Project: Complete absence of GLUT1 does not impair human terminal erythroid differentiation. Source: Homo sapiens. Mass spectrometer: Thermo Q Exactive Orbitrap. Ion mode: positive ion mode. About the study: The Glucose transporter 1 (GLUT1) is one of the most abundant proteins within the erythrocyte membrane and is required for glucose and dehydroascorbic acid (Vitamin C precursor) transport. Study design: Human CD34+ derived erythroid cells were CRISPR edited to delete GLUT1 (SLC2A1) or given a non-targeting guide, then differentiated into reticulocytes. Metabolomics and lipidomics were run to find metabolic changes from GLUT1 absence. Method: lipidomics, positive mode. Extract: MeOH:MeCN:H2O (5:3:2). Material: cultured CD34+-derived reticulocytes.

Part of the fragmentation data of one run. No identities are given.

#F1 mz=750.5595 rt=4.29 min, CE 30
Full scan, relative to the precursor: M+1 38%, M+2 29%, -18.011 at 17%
Dominant (above 60% of base peak): m/z 88.113
Minor (5-25%): m/z 64.060 / 90.973 / 92.102 / 113.098 / 282.706 / 419.000 / 438.911 / 559.242

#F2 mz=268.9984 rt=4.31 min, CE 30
Dominant (above 60% of base peak): m/z 104.993
Minor (5-25%): m/z 92.100 / 92.106 / 109.102 / 149.023 / 155.117 / 163.111 / 203.993 / 205.988
Trace (below 5%): m/z 176.045

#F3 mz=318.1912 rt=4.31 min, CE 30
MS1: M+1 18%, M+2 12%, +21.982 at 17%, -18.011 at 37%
Dominant (above 60% of base peak): m/z 52.386 / 52.769 / 59.232 / 131.130 / 154.674 / 248.956

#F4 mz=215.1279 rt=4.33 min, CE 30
Dominant (above 60% of base peak): m/z 83.086 / 92.102 / 109.102 / 129.936 / 179.827 / 188.776 / 209.027 / 215.126
Major (25-60%): m/z 63.034 / 83.885

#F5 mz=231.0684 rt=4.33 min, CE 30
Dominant (above 60% of base peak): m/z 111.044 / 146.974 / 171.065 / 190.206 / 206.989 / 221.955
Major (25-60%): m/z 53.923 / 55.997 / 67.100 / 69.907

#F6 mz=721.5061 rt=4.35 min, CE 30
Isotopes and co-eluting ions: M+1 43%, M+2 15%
Dominant (above 60% of base peak): m/z 59.061 / 354.394 / 410.904 / 476.560

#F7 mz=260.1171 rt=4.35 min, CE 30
Dominant (above 60% of base peak): m/z 98.976 / 158.972 / 176.983
Major (25-60%): m/z 114.983 / 116.986
Minor (5-25%): m/z 63.995 / 106.071 / 117.023 / 134.997 / 135.033 / 135.956 / 140.002 / 153.044 / 153.967 / 158.049 / 175.064 / 177.043 / 195.054 / 195.992

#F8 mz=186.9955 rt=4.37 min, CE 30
Dominant (above 60% of base peak): m/z 104.992
Major (25-60%): m/z 145.967 / 163.977
Minor (5-25%): m/z 92.102 / 98.984

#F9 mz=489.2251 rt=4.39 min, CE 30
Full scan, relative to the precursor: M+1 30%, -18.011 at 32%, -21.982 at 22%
Dominant (above 60% of base peak): m/z 92.105 / 489.222
Major (25-60%): m/z 59.061 / 92.100 / 168.197 / 269.700 / 390.792

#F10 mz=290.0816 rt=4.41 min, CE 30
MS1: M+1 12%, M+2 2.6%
Dominant (above 60% of base peak): m/z 205.988
Minor (5-25%): m/z 169.085 / 187.977 / 246.018 / 248.034
Trace (below 5%): m/z 127.075 / 145.967 / 163.977 / 169.967 / 172.990

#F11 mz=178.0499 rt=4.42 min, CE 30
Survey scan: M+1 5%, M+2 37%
Dominant (above 60% of base peak): m/z 92.103 / 118.123 / 153.967
Major (25-60%): m/z 148.082 / 151.811

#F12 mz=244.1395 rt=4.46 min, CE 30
Dominant (above 60% of base peak): m/z 119.019 / 142.035 / 161.066 / 179.076
Major (25-60%): m/z 101.009
Minor (5-25%): m/z 51.942 / 101.950 / 117.065 / 137.029 / 160.046 / 160.875 / 225.056

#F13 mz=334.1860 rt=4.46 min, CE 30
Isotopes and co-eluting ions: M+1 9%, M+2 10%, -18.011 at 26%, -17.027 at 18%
Dominant (above 60% of base peak): m/z 56.957 / 59.644 / 63.660 / 114.640 / 172.886 / 260.512 / 280.332 / 314.529
Major (25-60%): m/z 59.742

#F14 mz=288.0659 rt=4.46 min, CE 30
Dominant (above 60% of base peak): m/z 205.987
Major (25-60%): m/z 203.994
Minor (5-25%): m/z 92.104 / 185.983 / 187.976 / 246.019

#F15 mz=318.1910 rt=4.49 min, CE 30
Dominant (above 60% of base peak): m/z 62.397 / 68.528 / 73.941 / 85.567 / 117.825 / 119.484 / 121.515 / 213.029 / 298.840

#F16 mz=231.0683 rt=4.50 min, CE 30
Dominant (above 60% of base peak): m/z 109.101 / 111.045 / 146.975 / 206.988

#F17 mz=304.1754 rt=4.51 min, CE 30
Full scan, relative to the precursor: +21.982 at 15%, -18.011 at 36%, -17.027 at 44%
Dominant (above 60% of base peak): m/z 110.148 / 139.112 / 162.093 / 184.824 / 209.055

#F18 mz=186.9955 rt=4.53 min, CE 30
Dominant (above 60% of base peak): m/z 104.992
Major (25-60%): m/z 98.985 / 127.086 / 145.967 / 163.977
Minor (5-25%): m/z 50.968 / 72.035 / 141.951

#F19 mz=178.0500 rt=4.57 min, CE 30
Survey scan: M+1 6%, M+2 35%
Dominant (above 60% of base peak): m/z 118.122 / 153.967
Major (25-60%): m/z 51.904

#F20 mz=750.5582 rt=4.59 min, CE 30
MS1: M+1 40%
Dominant (above 60% of base peak): m/z 88.113
Major (25-60%): m/z 92.104 / 135.988 / 209.174 / 580.753 / 697.187 / 721.690
Minor (5-25%): m/z 212.941

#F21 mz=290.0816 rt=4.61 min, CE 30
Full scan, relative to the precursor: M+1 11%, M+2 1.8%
Dominant (above 60% of base peak): m/z 205.988
Minor (5-25%): m/z 169.086 / 187.977 / 246.019 / 248.035
Trace (below 5%): m/z 92.102 / 145.967 / 163.977 / 169.966

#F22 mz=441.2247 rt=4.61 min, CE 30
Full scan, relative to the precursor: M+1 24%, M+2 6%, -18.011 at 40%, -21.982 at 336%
Dominant (above 60% of base peak): m/z 441.222
Major (25-60%): m/z 380.800
Minor (5-25%): m/z 58.031 / 59.061 / 82.006

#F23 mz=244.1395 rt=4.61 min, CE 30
Dominant (above 60% of base peak): m/z 119.019 / 161.066
Major (25-60%): m/z 101.009 / 137.030 / 142.035 / 179.076
Minor (5-25%): m/z 61.945 / 66.929 / 92.103 / 101.950 / 160.046 / 179.958

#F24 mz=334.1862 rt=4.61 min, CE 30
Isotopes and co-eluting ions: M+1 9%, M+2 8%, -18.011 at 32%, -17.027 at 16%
Dominant (above 60% of base peak): m/z 60.892 / 88.999 / 93.871 / 125.084 / 177.951 / 183.885 / 193.011 / 326.310

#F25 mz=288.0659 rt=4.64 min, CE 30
Dominant (above 60% of base peak): m/z 205.987
Major (25-60%): m/z 203.993
Minor (5-25%): m/z 66.945 / 82.931 / 92.106 / 106.087 / 117.106 / 126.827 / 185.983 / 187.978 / 218.875 / 227.199 / 246.018

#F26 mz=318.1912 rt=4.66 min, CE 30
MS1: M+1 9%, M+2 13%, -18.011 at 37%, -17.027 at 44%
Dominant (above 60% of base peak): m/z 92.102 / 216.768
Major (25-60%): m/z 62.021 / 69.101 / 103.921

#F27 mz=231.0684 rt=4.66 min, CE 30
Dominant (above 60% of base peak): m/z 53.930 / 104.668 / 114.156 / 137.850

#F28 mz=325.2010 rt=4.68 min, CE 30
Dominant (above 60% of base peak): m/z 284.295
Minor (5-25%): m/z 53.935 / 69.943 / 187.789 / 272.935

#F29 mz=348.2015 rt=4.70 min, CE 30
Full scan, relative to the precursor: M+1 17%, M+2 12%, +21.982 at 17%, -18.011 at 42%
Dominant (above 60% of base peak): m/z 58.265 / 58.874 / 63.269 / 64.818 / 66.848 / 67.133 / 97.065 / 107.339 / 123.986 / 219.093

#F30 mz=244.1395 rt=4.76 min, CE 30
Dominant (above 60% of base peak): m/z 119.019 / 142.035 / 161.066
Major (25-60%): m/z 101.009 / 137.029 / 179.076
Minor (5-25%): m/z 64.915 / 92.102 / 101.950 / 119.961 / 124.024 / 127.996 / 129.864 / 160.045 / 184.082

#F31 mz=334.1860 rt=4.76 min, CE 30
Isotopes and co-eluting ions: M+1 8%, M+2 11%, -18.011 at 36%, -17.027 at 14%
Dominant (above 60% of base peak): m/z 58.000 / 65.366 / 67.266 / 75.777 / 84.417 / 97.066 / 109.313 / 185.595 / 190.750 / 300.272

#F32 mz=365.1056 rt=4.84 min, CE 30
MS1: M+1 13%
Dominant (above 60% of base peak): m/z 67.886 / 92.104 / 200.253 / 365.105
Major (25-60%): m/z 60.890 / 69.952 / 195.062

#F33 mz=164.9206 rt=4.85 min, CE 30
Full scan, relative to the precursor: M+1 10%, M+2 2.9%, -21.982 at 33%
Dominant (above 60% of base peak): m/z 164.920
Minor (5-25%): m/z 119.020 / 142.036

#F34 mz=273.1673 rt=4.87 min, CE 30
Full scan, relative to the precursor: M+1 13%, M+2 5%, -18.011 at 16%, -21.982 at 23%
Dominant (above 60% of base peak): m/z 273.166
Minor (5-25%): m/z 55.928 / 92.104 / 202.978

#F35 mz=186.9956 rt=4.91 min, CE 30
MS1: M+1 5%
Dominant (above 60% of base peak): m/z 104.993
Minor (5-25%): m/z 67.972 / 69.043 / 119.025

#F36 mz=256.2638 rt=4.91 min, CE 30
Dominant (above 60% of base peak): m/z 256.262
Major (25-60%): m/z 92.102 / 140.143
Minor (5-25%): m/z 109.012 / 164.994

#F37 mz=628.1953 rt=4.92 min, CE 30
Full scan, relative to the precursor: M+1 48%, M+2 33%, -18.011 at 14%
Dominant (above 60% of base peak): m/z 54.076 / 55.035 / 59.926 / 91.059 / 92.105 / 117.149 / 506.679 / 543.803

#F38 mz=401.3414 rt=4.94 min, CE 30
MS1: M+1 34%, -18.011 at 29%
Dominant (above 60% of base peak): m/z 401.339
Major (25-60%): m/z 53.559 / 94.563 / 123.922 / 129.156 / 155.583

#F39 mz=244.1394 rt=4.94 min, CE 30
Dominant (above 60% of base peak): m/z 119.019 / 142.035 / 161.066
Major (25-60%): m/z 101.009 / 137.029 / 179.076
Minor (5-25%): m/z 124.025 / 128.062 / 172.159

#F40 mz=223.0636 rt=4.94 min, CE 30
Dominant (above 60% of base peak): m/z 92.103 / 116.008 / 149.023
Major (25-60%): m/z 92.953 / 105.130

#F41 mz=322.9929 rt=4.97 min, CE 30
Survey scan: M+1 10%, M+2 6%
Dominant (above 60% of base peak): m/z 104.993 / 109.029 / 207.006
Major (25-60%): m/z 84.012 / 92.104 / 116.006 / 127.040 / 253.767

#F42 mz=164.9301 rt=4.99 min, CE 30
Dominant (above 60% of base peak): m/z 142.035 / 164.930
Major (25-60%): m/z 119.019
Minor (5-25%): m/z 56.085 / 62.983 / 93.070 / 144.922

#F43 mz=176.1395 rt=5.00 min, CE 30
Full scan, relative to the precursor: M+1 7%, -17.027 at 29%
Dominant (above 60% of base peak): m/z 118.087
Major (25-60%): m/z 116.972 / 176.143
Minor (5-25%): m/z 56.950 / 86.986

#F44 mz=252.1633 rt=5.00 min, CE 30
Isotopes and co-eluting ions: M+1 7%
Dominant (above 60% of base peak): m/z 55.979 / 59.733 / 60.307 / 84.884 / 86.984 / 101.257 / 210.460
